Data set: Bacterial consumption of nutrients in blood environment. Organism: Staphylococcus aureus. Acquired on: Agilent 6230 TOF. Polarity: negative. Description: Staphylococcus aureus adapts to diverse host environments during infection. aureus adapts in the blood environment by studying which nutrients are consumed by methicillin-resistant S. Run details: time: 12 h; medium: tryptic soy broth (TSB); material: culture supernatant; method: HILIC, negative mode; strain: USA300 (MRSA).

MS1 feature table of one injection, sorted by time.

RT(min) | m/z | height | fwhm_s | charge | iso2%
1.29 | 635.206 | 1.8e4 | 8 | 1 | -
1.29 | 202.035 | 1.6e4 | 18 | - | -
1.29 | 178.839 | 1.6e4 | 5 | - | -
1.29 | 243.018 | 1.6e4 | 4 | - | -
1.29 | 149.996 | 1.5e4 | 6 | - | -
1.29 | 195.048 | 1.5e4 | 10 | - | -
1.29 | 225.010 | 1.2e4 | 7 | - | -
1.29 | 201.047 | 1.1e4 | 8 | - | -
1.29 | 1053.872 | 1.1e4 | 7 | - | -
1.29 | 860.313 | 1.1e4 | 12 | 1 | -
1.29 | 148.024 | 9.7e3 | 6 | - | -
1.29 | 678.279 | 8.6e3 | 8 | - | -
1.29 | 71.014 | 7.9e3 | 7 | - | -
1.29 | 882.292 | 7.7e3 | 6 | - | -
1.29 | 151.006 | 7.2e3 | 5 | - | -
1.29 | 122.975 | 6.8e3 | 6 | - | -
1.29 | 230.066 | 6.7e3 | 6 | - | -
1.29 | 221.097 | 5.6e3 | 5 | - | -
1.30 | 331.148 | 2.9e4 | 5 | - | -
1.30 | 237.091 | 2.2e4 | 5 | - | -
1.30 | 691.232 | 1.9e4 | 6 | 1 | -
1.30 | 548.176 | 1.4e4 | 9 | - | -
1.30 | 75.008 | 1.3e4 | 9 | - | -
1.30 | 657.190 | 1.0e4 | 4 | - | -
1.30 | 247.048 | 9.1e3 | 6 | - | -
1.30 | 916.341 | 8.7e3 | 9 | 1 | -
1.32 | 105.018 | 3.6e4 | 16 | - | -
1.32 | 267.104 | 2.1e4 | 5 | - | -
1.32 | 619.211 | 1.9e4 | 8 | 1 | -
1.32 | 253.089 | 1.7e4 | 5 | - | -
1.32 | 202.066 | 1.2e4 | 5 | - | -
1.32 | 562.189 | 9.0e3 | 14 | - | -
1.32 | 342.050 | 8.8e3 | 8 | - | -
1.32 | 102.019 | 6.0e3 | 6 | - | -
1.34 | 189.950 | 3.0e4 | 6 | - | -
1.34 | 401.060 | 1.7e4 | 15 | - | -
1.34 | 116.926 | 1.1e4 | 9 | - | -
1.34 | 787.297 | 6.4e3 | 8 | - | -
1.35 | 130.047 | 3.2e4 | 15 | - | -
1.35 | 651.191 | 9.2e3 | 7 | - | -
1.35 | 143.034 | 7.2e3 | 7 | - | -
1.35 | 844.319 | 7.0e3 | 7 | - | -
1.35 | 633.243 | 6.4e3 | 10 | - | -
1.35 | 856.349 | 5.9e3 | 7 | - | -
1.35 | 769.337 | 5.8e3 | 8 | - | -
1.37 | 163.024 | 4.1e4 | 13 | - | -
1.37 | 217.050 | 3.8e4 | 4 | - | -
1.37 | 306.081 | 2.8e4 | 9 | - | -
1.37 | 289.099 | 2.5e4 | 13 | - | -
1.37 | 715.278 | 2.1e4 | 13 | 1 | -
1.37 | 733.289 | 2.1e4 | 20 | 1 | -
1.37 | 245.080 | 1.9e4 | 8 | - | -
1.37 | 419.157 | 1.6e4 | 7 | - | -
1.37 | 184.034 | 1.5e4 | 4 | - | -
1.37 | 249.074 | 1.5e4 | 4 | - | -
1.37 | 375.145 | 1.5e4 | 5 | - | -
1.37 | 319.093 | 1.3e4 | 6 | - | -
1.37 | 149.008 | 1.3e4 | 12 | - | -
1.37 | 160.023 | 1.2e4 | 13 | - | -
1.37 | 206.063 | 1.1e4 | 11 | - | -
1.37 | 773.284 | 1.0e4 | 11 | - | -
1.37 | 455.131 | 9.6e3 | 9 | - | -
1.37 | 430.173 | 9.2e3 | 9 | - | -
1.37 | 408.136 | 8.7e3 | 10 | - | -
1.37 | 800.332 | 7.7e3 | 6 | - | -
1.37 | 802.311 | 7.4e3 | 10 | - | -
1.37 | 546.187 | 7.4e3 | 11 | - | -
1.37 | 632.237 | 7.0e3 | 13 | - | -
1.37 | 706.269 | 6.6e3 | 7 | - | -
1.37 | 735.276 | 6.5e3 | 7 | - | -
1.37 | 302.133 | 5.5e3 | 4 | - | -
1.39 | 392.128 | 3.2e4 | 10 | - | -
1.39 | 461.184 | 1.7e4 | 10 | - | -
1.39 | 406.135 | 1.4e4 | 9 | - | -
1.39 | 229.039 | 1.3e4 | 8 | - | -
1.39 | 420.141 | 1.3e4 | 8 | - | -
1.39 | 460.165 | 1.3e4 | 10 | - | -
1.39 | 256.073 | 1.2e4 | 12 | - | -
1.39 | 506.167 | 1.1e4 | 13 | - | -
1.39 | 283.079 | 9.8e3 | 7 | - | -
1.39 | 349.111 | 9.7e3 | 10 | - | -
1.39 | 542.196 | 9.5e3 | 8 | - | -
1.39 | 505.175 | 9.0e3 | 4 | - | -
1.39 | 391.152 | 8.8e3 | 4 | - | -
1.39 | 415.090 | 8.1e3 | 7 | - | -
1.39 | 491.191 | 7.9e3 | 6 | - | -
1.39 | 502.190 | 7.9e3 | 6 | - | -
1.39 | 518.213 | 6.3e3 | 6 | - | -
1.39 | 378.917 | 6.2e3 | 9 | - | -
1.39 | 671.267 | 6.0e3 | 5 | - | -
1.40 | 588.198 | 3.2e4 | 10 | - | -
1.40 | 475.199 | 2.1e4 | 11 | - | -
1.40 | 454.128 | 1.3e4 | 7 | - | -
1.40 | 341.094 | 1.2e4 | 7 | - | -
1.40 | 441.201 | 8.5e3 | 7 | - | -
1.40 | 130.954 | 8.4e3 | 14 | - | -
1.40 | 566.189 | 7.8e3 | 10 | - | -
1.40 | 335.102 | 7.6e3 | 6 | - | -
1.40 | 285.061 | 7.6e3 | 10 | - | -
1.40 | 872.314 | 6.5e3 | 5 | - | -
1.40 | 276.014 | 6.2e3 | 5 | - | -
1.40 | 796.306 | 6.2e3 | 5 | - | -
1.42 | 297.053 | 3.6e4 | 9 | 1 | -
1.42 | 485.181 | 1.3e4 | 8 | - | -
1.42 | 495.139 | 1.1e4 | 8 | - | -
1.42 | 525.165 | 1.1e4 | 8 | - | -
1.42 | 334.111 | 9.7e3 | 7 | - | -
1.42 | 337.107 | 7.2e3 | 7 | - | -
1.42 | 225.041 | 7.2e3 | 7 | - | -
1.42 | 616.236 | 6.9e3 | 8 | - | -
1.44 | 514.109 | 4.0e4 | 10 | - | -
1.44 | 274.025 | 1.3e4 | 5 | - | -
1.44 | 320.085 | 5.5e3 | 13 | - | -
1.44 | 472.161 | 5.4e3 | 5 | - | -
1.45 | 375.136 | 1.3e4 | 4 | - | -
1.45 | 201.052 | 1.0e4 | 9 | - | -
1.45 | 208.027 | 1.0e4 | 8 | - | -
1.45 | 589.203 | 1.0e4 | 10 | - | -
1.45 | 515.135 | 1.0e4 | 9 | - | -
1.45 | 686.180 | 7.3e3 | 8 | - | -
1.47 | 313.068 | 4.2e4 | 14 | - | -
1.47 | 383.059 | 3.3e4 | 6 | - | -
1.47 | 339.033 | 2.1e4 | 6 | - | -
1.47 | 383.116 | 2.1e4 | 14 | - | -
1.47 | 571.497 | 1.9e4 | 5 | 1 | 37
1.47 | 190.033 | 1.8e4 | 10 | - | -
1.47 | 327.083 | 1.5e4 | 13 | - | -
1.47 | 488.181 | 8.1e3 | 6 | - | -
1.47 | 614.225 | 5.4e3 | 6 | - | -
1.49 | 188.019 | 4.0e4 | 6 | - | -
1.49 | 365.049 | 3.9e4 | 6 | - | -
1.49 | 281.086 | 2.8e4 | 5 | - | -
1.49 | 190.066 | 2.1e4 | 8 | - | -
1.49 | 222.042 | 1.5e4 | 4 | - | -
1.49 | 626.172 | 1.3e4 | 12 | 1 | -
1.49 | 245.107 | 9.4e3 | 5 | - | -
1.50 | 254.078 | 3.6e4 | 13 | - | -
1.50 | 212.034 | 3.1e4 | 9 | - | -
1.50 | 424.161 | 2.9e4 | 5 | - | -
1.50 | 420.073 | 2.5e4 | 6 | - | -
1.50 | 668.240 | 2.0e4 | 4 | - | -
1.50 | 305.088 | 1.7e4 | 11 | - | -
1.50 | 434.132 | 1.6e4 | 7 | - | -
1.50 | 170.044 | 1.5e4 | 11 | - | -
1.50 | 403.074 | 1.3e4 | 7 | - | -
1.50 | 425.155 | 1.2e4 | 5 | - | -
1.52 | 479.160 | 4.6e4 | 6 | - | -
1.52 | 299.038 | 4.3e4 | 6 | - | -
1.52 | 410.142 | 3.8e4 | 3 | - | -
1.52 | 299.082 | 3.0e4 | 12 | - | -
1.52 | 351.098 | 2.7e4 | 8 | - | -
1.52 | 329.013 | 2.5e4 | 6 | - | -
1.52 | 481.157 | 2.2e4 | 8 | - | -
1.52 | 653.218 | 2.2e4 | 7 | 1 | -
1.52 | 435.150 | 1.5e4 | 19 | - | -
1.52 | 450.147 | 1.4e4 | 11 | - | -
1.52 | 232.047 | 1.2e4 | 10 | - | -
1.52 | 200.054 | 1.0e4 | 6 | - | -
1.54 | 535.190 | 4.1e4 | 7 | - | -
1.54 | 132.029 | 2.8e4 | 8 | - | -
1.54 | 391.160 | 2.6e4 | 5 | - | -
1.54 | 557.242 | 2.6e4 | 5 | - | -
1.54 | 735.284 | 2.4e4 | 4 | - | -
1.54 | 466.156 | 2.3e4 | 7 | - | -
1.54 | 576.227 | 2.0e4 | 5 | - | -
1.54 | 579.218 | 1.6e4 | 8 | - | -
1.54 | 415.094 | 1.4e4 | 5 | - | -
1.54 | 378.019 | 1.0e4 | 7 | - | -
1.55 | 768.345 | 3.6e4 | 5 | - | -
1.55 | 194.996 | 3.1e4 | 5 | - | -
1.55 | 669.316 | 2.9e4 | 6 | - | -
1.55 | 703.275 | 2.5e4 | 5 | - | -
1.55 | 542.201 | 2.4e4 | 6 | - | -
1.55 | 632.265 | 2.4e4 | 7 | - | -
1.55 | 234.053 | 2.3e4 | 9 | - | -
1.55 | 367.092 | 1.9e4 | 11 | - | -
1.55 | 245.075 | 1.9e4 | 5 | - | -
1.55 | 478.179 | 1.6e4 | 4 | - | -
1.55 | 79.957 | 1.6e4 | 9 | - | -
1.55 | 229.043 | 1.6e4 | 7 | - | -
1.55 | 360.133 | 1.5e4 | 7 | - | -
1.55 | 94.980 | 1.3e4 | 6 | - | -
1.55 | 800.336 | 1.3e4 | 4 | - | -
1.55 | 546.199 | 1.2e4 | 4 | - | -
1.55 | 415.175 | 1.2e4 | 6 | - | -
1.55 | 388.970 | 1.1e4 | 4 | - | -
1.55 | 498.128 | 9.4e3 | 7 | - | -
1.57 | 110.975 | 4.3e4 | 7 | - | -
1.57 | 580.200 | 3.9e4 | 6 | 1 | -
1.57 | 402.152 | 3.5e4 | 6 | - | -
1.57 | 406.143 | 3.5e4 | 5 | - | -
1.57 | 475.188 | 3.2e4 | 9 | - | -
1.57 | 262.060 | 3.1e4 | 16 | - | -
1.57 | 342.130 | 2.8e4 | 8 | - | -
1.57 | 276.087 | 2.7e4 | 4 | - | -
1.57 | 113.936 | 2.6e4 | 8 | - | -
1.57 | 437.134 | 2.2e4 | 9 | - | -
1.57 | 368.102 | 2.1e4 | 7 | - | -
1.57 | 507.172 | 2.1e4 | 8 | - | -
1.57 | 151.006 | 2.0e4 | 5 | - | -
1.57 | 606.232 | 2.0e4 | 4 | - | -
1.57 | 683.337 | 1.9e4 | 4 | - | -
1.57 | 185.993 | 1.8e4 | 7 | - | -
1.57 | 290.096 | 1.8e4 | 12 | - | -
1.57 | 171.005 | 1.6e4 | 6 | - | -
1.57 | 122.975 | 1.4e4 | 6 | - | -
1.57 | 604.254 | 1.3e4 | 4 | - | -
1.57 | 615.248 | 1.2e4 | 5 | - | -
1.57 | 307.108 | 1.2e4 | 12 | - | -
1.57 | 180.009 | 9.8e3 | 12 | - | -
1.57 | 593.217 | 9.8e3 | 5 | - | -
1.59 | 566.185 | 4.0e4 | 5 | - | -
1.59 | 285.071 | 3.9e4 | 8 | - | -
1.59 | 431.175 | 3.2e4 | 6 | - | -
1.59 | 244.058 | 3.0e4 | 7 | - | -
1.59 | 394.122 | 2.8e4 | 8 | - | -
1.59 | 359.058 | 2.1e4 | 7 | - | -
1.59 | 637.221 | 2.0e4 | 4 | - | -
1.59 | 338.975 | 2.0e4 | 7 | - | -
1.59 | 553.290 | 1.4e4 | 8 | - | -
1.59 | 158.991 | 8.8e3 | 29 | - | -
1.60 | 184.018 | 3.2e4 | 6 | - | -
1.60 | 433.182 | 1.7e4 | 13 | - | -
1.60 | 482.149 | 1.4e4 | 11 | - | -
1.60 | 137.971 | 1.3e4 | 13 | - | -
1.62 | 243.018 | 4.3e4 | 4 | - | -
1.62 | 239.984 | 3.7e4 | 9 | - | -
1.62 | 182.999 | 2.9e4 | 9 | - | -
1.62 | 486.106 | 2.6e4 | 4 | - | -
1.62 | 450.153 | 2.6e4 | 5 | - | -
1.62 | 446.095 | 2.1e4 | 5 | - | -
1.62 | 288.977 | 2.1e4 | 9 | - | -
1.62 | 508.170 | 2.0e4 | 11 | - | -
1.62 | 455.031 | 1.9e4 | 4 | - | -
1.62 | 384.101 | 1.7e4 | 7 | - | -
1.62 | 387.067 | 1.6e4 | 8 | - | -
1.62 | 613.159 | 1.5e4 | 4 | - | -
1.62 | 450.055 | 1.2e4 | 5 | - | -
1.62 | 145.923 | 8.9e3 | 7 | - | -
1.64 | 571.134 | 3.5e4 | 8 | - | -
1.64 | 428.098 | 3.4e4 | 7 | - | -
1.64 | 203.066 | 3.0e4 | 12 | - | -
1.64 | 336.993 | 2.3e4 | 10 | - | -
1.64 | 551.154 | 1.8e4 | 5 | - | -
1.64 | 361.039 | 1.7e4 | 6 | - | -
1.64 | 574.133 | 1.6e4 | 4 | - | -
1.64 | 549.228 | 9.8e3 | 4 | - | -
1.64 | 286.068 | 9.2e3 | 6 | - | -
1.65 | 412.882 | 3.8e4 | 5 | - | -
1.65 | 180.838 | 2.9e4 | 7 | - | -
1.65 | 208.952 | 2.6e4 | 5 | - | -
1.65 | 257.943 | 2.4e4 | 9 | - | -
1.65 | 346.012 | 2.0e4 | 4 | - | -
1.65 | 707.264 | 1.9e4 | 5 | - | -
1.65 | 195.992 | 1.8e4 | 10 | - | -
1.65 | 233.947 | 1.8e4 | 6 | - | -
1.65 | 302.034 | 1.7e4 | 6 | - | -
1.65 | 212.910 | 1.6e4 | 5 | - | -
1.65 | 435.046 | 1.4e4 | 5 | - | -
1.65 | 130.956 | 1.3e4 | 14 | - | -
1.65 | 398.105 | 1.2e4 | 5 | - | -
1.65 | 630.817 | 1.1e4 | 4 | - | -
1.65 | 513.152 | 9.5e3 | 5 | - | -
1.65 | 532.840 | 9.4e3 | 4 | - | -
1.67 | 412.089 | 4.5e4 | 6 | - | -
1.67 | 555.178 | 2.8e4 | 9 | - | -
1.67 | 360.034 | 2.3e4 | 7 | - | -
1.67 | 225.085 | 2.2e4 | 7 | - | -
1.67 | 159.964 | 1.6e4 | 8 | - | -
1.67 | 314.905 | 1.5e4 | 7 | - | -
1.67 | 656.952 | 1.3e4 | 5 | - | -
1.67 | 1017.975 | 1.2e4 | 8 | - | -
1.67 | 658.166 | 1.2e4 | 6 | - | -
1.67 | 670.969 | 1.2e4 | 5 | - | -
1.67 | 176.934 | 1.1e4 | 5 | - | -
1.67 | 790.928 | 1.0e4 | 4 | - | -
1.67 | 221.032 | 9.8e3 | 6 | - | -
1.67 | 843.249 | 8.9e3 | 4 | - | -
1.67 | 654.230 | 8.5e3 | 7 | - | -
1.67 | 245.018 | 8.0e3 | 5 | - | -
1.67 | 154.963 | 7.6e3 | 4 | - | -
1.67 | 831.266 | 7.5e3 | 5 | - | -
1.67 | 280.981 | 7.4e3 | 5 | - | -
1.67 | 1158.998 | 6.8e3 | 4 | - | -
1.69 | 572.991 | 3.6e4 | 7 | - | -
1.69 | 558.975 | 2.9e4 | 8 | - | -
1.69 | 456.114 | 2.7e4 | 8 | - | -
1.69 | 345.045 | 2.6e4 | 7 | - | -
1.69 | 380.041 | 2.2e4 | 8 | - | -
1.69 | 497.132 | 1.6e4 | 8 | - | -
1.69 | 381.058 | 1.5e4 | 7 | - | -
1.69 | 717.239 | 1.4e4 | 8 | - | -
1.69 | 499.129 | 1.1e4 | 4 | - | -
1.69 | 692.951 | 9.6e3 | 6 | - | -
1.69 | 678.934 | 8.5e3 | 4 | - | -
1.69 | 837.397 | 8.3e3 | 4 | - | -
1.69 | 92.007 | 6.5e3 | 9 | - | -
1.69 | 355.836 | 6.0e3 | 9 | - | -
1.70 | 357.006 | 4.6e4 | 6 | - | -
1.70 | 1055.882 | 4.4e4 | 15 | - | -
1.70 | 475.014 | 2.1e4 | 9 | - | -
1.70 | 719.082 | 2.1e4 | 6 | - | -
1.70 | 1057.884 | 1.8e4 | 14 | - | -
1.70 | 460.999 | 1.7e4 | 9 | - | -
1.70 | 154.927 | 1.6e4 | 13 | - | -
1.70 | 703.227 | 1.6e4 | 7 | - | -
1.70 | 377.039 | 1.6e4 | 11 | - | -
1.70 | 329.077 | 1.6e4 | 5 | - | -
1.70 | 394.057 | 1.4e4 | 7 | - | -
1.70 | 1056.938 | 1.3e4 | 8 | - | -
1.70 | 613.149 | 1.3e4 | 4 | - | -
1.70 | 705.065 | 1.3e4 | 6 | - | -
1.70 | 733.098 | 1.3e4 | 5 | - | -
1.70 | 569.171 | 1.2e4 | 7 | - | -
1.70 | 294.995 | 1.1e4 | 7 | - | -
1.70 | 568.171 | 8.9e3 | 9 | - | -
1.70 | 569.244 | 7.4e3 | 8 | - | -
1.70 | 937.022 | 7.4e3 | 4 | - | -
1.72 | 442.099 | 3.4e4 | 7 | - | -
1.72 | 479.197 | 2.1e4 | 4 | - | -
1.72 | 621.107 | 1.9e4 | 7 | - | -
1.72 | 363.104 | 1.6e4 | 7 | - | -
1.72 | 363.022 | 1.6e4 | 9 | - | -
1.72 | 839.041 | 1.2e4 | 5 | - | -
1.72 | 597.284 | 1.2e4 | 7 | - | -
1.72 | 537.145 | 1.1e4 | 10 | - | -
1.72 | 444.095 | 1.0e4 | 4 | - | -
1.72 | 635.122 | 1.0e4 | 5 | - | -
1.74 | 335.038 | 2.8e4 | 13 | - | -
1.74 | 317.049 | 2.4e4 | 7 | - | -
1.74 | 155.864 | 2.1e4 | 15 | - | -
1.74 | 209.807 | 1.9e4 | 12 | - | -
1.74 | 630.189 | 1.2e4 | 4 | - | -
1.74 | 193.068 | 1.2e4 | 7 | - | -
1.74 | 537.140 | 1.1e4 | 7 | - | -
1.74 | 211.805 | 1.0e4 | 12 | - | -
1.74 | 489.151 | 9.8e3 | 5 | - | -
1.74 | 429.090 | 9.7e3 | 5 | - | -
1.74 | 607.093 | 9.6e3 | 4 | - | -
1.74 | 417.010 | 7.5e3 | 8 | - | -
1.75 | 335.115 | 4.6e4 | 9 | - | -
1.75 | 463.195 | 4.3e4 | 7 | - | -
1.75 | 153.867 | 2.8e4 | 15 | - | -
1.75 | 269.070 | 2.3e4 | 7 | - | -
1.75 | 715.278 | 2.1e4 | 8 | 1 | -
1.75 | 259.080 | 1.7e4 | 8 | - | -
1.75 | 336.049 | 1.6e4 | 10 | - | -
1.75 | 423.130 | 1.4e4 | 6 | - | -
1.75 | 207.810 | 1.4e4 | 12 | - | -
1.75 | 324.094 | 8.1e3 | 6 | - | -
1.75 | 319.041 | 7.7e3 | 6 | - | -
1.75 | 156.924 | 6.1e3 | 8 | - | -
1.75 | 701.261 | 5.2e3 | 4 | - | -
1.77 | 457.167 | 4.2e4 | 4 | - | -
1.77 | 437.140 | 3.6e4 | 8 | - | -
1.77 | 231.097 | 3.1e4 | 8 | - | -
1.77 | 337.070 | 3.0e4 | 4 | - | -
1.77 | 173.835 | 2.8e4 | 8 | - | -
1.77 | 556.224 | 2.8e4 | 7 | - | -
1.77 | 261.104 | 2.7e4 | 4 | - | -
1.77 | 431.175 | 2.3e4 | 5 | - | -
1.77 | 187.019 | 2.3e4 | 4 | - | -
1.77 | 465.128 | 2.1e4 | 6 | - | -
1.77 | 201.801 | 2.1e4 | 7 | - | -
1.77 | 491.178 | 2.0e4 | 4 | - | -
1.77 | 464.192 | 1.9e4 | 6 | - | -
1.77 | 466.151 | 1.8e4 | 6 | - | -
1.77 | 175.837 | 1.7e4 | 8 | - | -
1.77 | 287.003 | 1.4e4 | 20 | - | -
1.77 | 84.976 | 1.1e4 | 13 | - | -
1.77 | 346.111 | 1.1e4 | 5 | - | -
1.77 | 475.164 | 1.0e4 | 4 | - | -
1.77 | 610.191 | 6.3e3 | 4 | - | -
1.79 | 478.207 | 2.8e4 | 7 | - | -
1.79 | 322.098 | 2.4e4 | 5 | - | -
1.79 | 173.055 | 2.4e4 | 8 | - | -
1.79 | 484.204 | 2.1e4 | 4 | - | -
1.79 | 160.841 | 1.9e4 | 8 | - | -
1.79 | 419.166 | 1.8e4 | 5 | - | -
1.79 | 290.087 | 1.8e4 | 4 | - | -
1.79 | 162.838 | 1.8e4 | 9 | - | -
1.79 | 298.138 | 1.8e4 | 6 | - | -
1.79 | 421.148 | 1.7e4 | 4 | - | -
1.79 | 462.026 | 1.5e4 | 5 | - | -
1.79 | 796.312 | 1.5e4 | 7 | - | -
1.79 | 193.815 | 8.0e3 | 4 | - | -
1.80 | 265.058 | 4.2e4 | 11 | - | -
1.80 | 429.159 | 3.4e4 | 5 | - | -
1.80 | 1053.871 | 2.8e4 | 14 | - | -
1.80 | 374.146 | 2.1e4 | 4 | - | -
1.80 | 232.763 | 1.4e4 | 4 | - | -
1.80 | 234.761 | 1.3e4 | 6 | - | -
1.80 | 624.198 | 8.2e3 | 6 | - | -
1.80 | 601.253 | 8.1e3 | 11 | - | -
1.80 | 708.213 | 7.1e3 | 4 | - | -
1.82 | 194.012 | 2.5e4 | 4 | - | -
1.82 | 329.062 | 2.5e4 | 11 | - | -
1.82 | 969.324 | 2.3e4 | 3 | - | -
1.82 | 882.277 | 1.8e4 | 4 | - | -
1.84 | 935.340 | 4.1e4 | 4 | - | -
